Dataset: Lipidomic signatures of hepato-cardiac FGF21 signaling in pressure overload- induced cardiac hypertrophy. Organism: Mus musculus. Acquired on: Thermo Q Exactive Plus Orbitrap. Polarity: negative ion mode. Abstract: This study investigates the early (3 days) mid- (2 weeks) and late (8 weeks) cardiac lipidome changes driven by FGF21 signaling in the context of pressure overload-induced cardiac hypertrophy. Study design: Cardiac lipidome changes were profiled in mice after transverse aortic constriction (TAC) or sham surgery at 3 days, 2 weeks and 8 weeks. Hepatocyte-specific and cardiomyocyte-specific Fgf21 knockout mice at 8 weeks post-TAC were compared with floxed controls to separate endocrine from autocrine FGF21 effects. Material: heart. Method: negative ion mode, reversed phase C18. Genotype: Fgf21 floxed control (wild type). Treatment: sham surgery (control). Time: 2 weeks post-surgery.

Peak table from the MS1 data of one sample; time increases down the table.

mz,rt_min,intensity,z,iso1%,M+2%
873.6706,13.21,9.9e4,-,-,-
513.0193,13.21,7.5e4,-,-,-
242.1760,13.21,6.7e4,-,-,-
582.5305,13.22,2.7e5,1,22,-
688.5893,13.22,2.4e5,1,36,-
908.6405,13.22,2.0e5,1,46,-
928.5180,13.22,1.3e5,-,-,-
792.5928,13.22,1.1e5,-,-,-
927.5055,13.22,7.9e4,-,-,-
609.0386,13.22,6.9e4,-,-,-
331.0231,13.22,6.9e4,-,-,-
635.0543,13.22,6.8e4,-,-,-
422.3283,13.22,6.5e4,-,-,-
870.5638,13.24,2.9e5,1,48,-
1263.8315,13.24,2.1e5,-,-,-
481.3327,13.24,1.7e5,1,40,-
633.5582,13.24,1.5e5,1,52,-
900.5078,13.24,1.4e5,1,48,-
297.1533,13.24,8.7e4,-,-,-
481.0133,13.24,7.8e4,-,-,-
381.0201,13.24,7.7e4,-,-,-
317.0052,13.24,7.3e4,-,-,-
783.6406,13.24,7.3e4,-,-,-
808.5858,13.25,1.9e5,1,59,-
459.3275,13.25,9.5e4,-,-,-
783.6289,13.25,9.4e4,-,-,-
477.0183,13.25,8.8e4,-,-,-
385.0114,13.25,7.7e4,-,-,-
541.0138,13.25,6.8e4,-,-,-
885.6436,13.27,2.0e5,-,-,-
992.5907,13.27,8.7e4,-,-,-
244.9853,13.27,7.3e4,-,-,-
614.5290,13.28,2.0e5,-,-,-
1211.7521,13.28,1.2e5,1,89,-
868.6083,13.28,1.2e5,1,58,-
957.6376,13.28,1.1e5,1,59,-
368.9998,13.28,8.6e4,-,-,-
271.0013,13.28,6.7e4,-,-,-
835.5339,13.28,6.5e4,-,-,-
612.5578,13.30,2.6e5,-,-,-
1152.7647,13.30,2.3e5,-,-,-
910.6563,13.30,1.7e5,1,41,-
200.9973,13.30,1.6e5,-,-,-
152.9958,13.30,1.1e5,-,-,-
595.0229,13.30,6.7e4,-,-,-
217.0088,13.30,6.6e4,-,-,-
397.0113,13.30,6.6e4,-,-,-
673.5747,13.31,2.7e5,1,38,-
1235.7512,13.31,1.1e5,1,72,-
174.9977,13.31,6.5e4,-,-,-
732.5563,13.33,2.8e5,1,49,-
774.5819,13.33,1.5e5,1,57,-
834.5308,13.33,1.5e5,-,-,-
219.8323,13.33,9.0e4,-,-,-
201.8582,13.34,3.0e5,-,-,-
712.5663,13.34,2.9e5,1,41,-
872.6403,13.34,2.8e5,-,-,-
802.4714,13.34,1.4e5,-,-,-
198.8636,13.34,1.3e5,-,-,-
851.4746,13.34,1.0e5,-,-,-
215.8454,13.34,1.0e5,-,-,-
202.8565,13.34,8.1e4,-,-,-
161.9124,13.34,7.0e4,-,-,-
399.0106,13.34,6.6e4,-,-,-
238.9946,13.36,8.3e4,-,-,-
880.6056,13.36,7.9e4,1,78,-
230.9882,13.36,7.8e4,-,-,-
174.9550,13.37,2.2e5,-,-,-
953.5221,13.37,1.1e5,1,44,-
708.6153,13.37,8.0e4,-,-,-
245.0038,13.37,6.5e4,-,-,-
676.5893,13.39,2.4e5,1,44,-
877.4901,13.39,2.1e5,-,-,-
212.9102,13.39,2.1e5,-,-,-
868.6448,13.39,1.7e5,-,-,-
873.6436,13.39,1.4e5,-,-,-
192.9885,13.39,1.2e5,-,-,-
876.4916,13.39,7.9e4,-,-,-
960.6707,13.41,3.2e5,1,46,-
819.6614,13.41,2.1e5,1,56,-
828.4867,13.41,1.8e5,-,-,-
894.6610,13.41,1.3e5,1,54,-
719.5644,13.41,7.3e4,-,-,-
547.0586,13.41,6.4e4,-,-,-
927.5066,13.42,2.3e5,-,-,-
202.9389,13.42,1.8e5,-,-,-
762.6030,13.42,1.2e5,1,55,-
1016.7266,13.42,1.2e5,-,-,-
505.3330,13.42,6.6e4,-,-,-
874.6655,13.44,3.3e5,1,50,-
925.6631,13.44,2.8e5,1,58,-
1005.6063,13.44,2.7e5,-,-,-
781.5848,13.44,2.6e5,-,-,-
830.6087,13.44,1.7e5,-,-,-
634.5620,13.44,8.0e4,-,-,-
598.5176,13.44,7.5e4,-,-,-
557.0257,13.44,7.0e4,-,-,-
493.0125,13.44,6.8e4,-,-,-
704.5613,13.45,2.7e5,1,48,-
990.7107,13.45,2.6e5,-,-,-
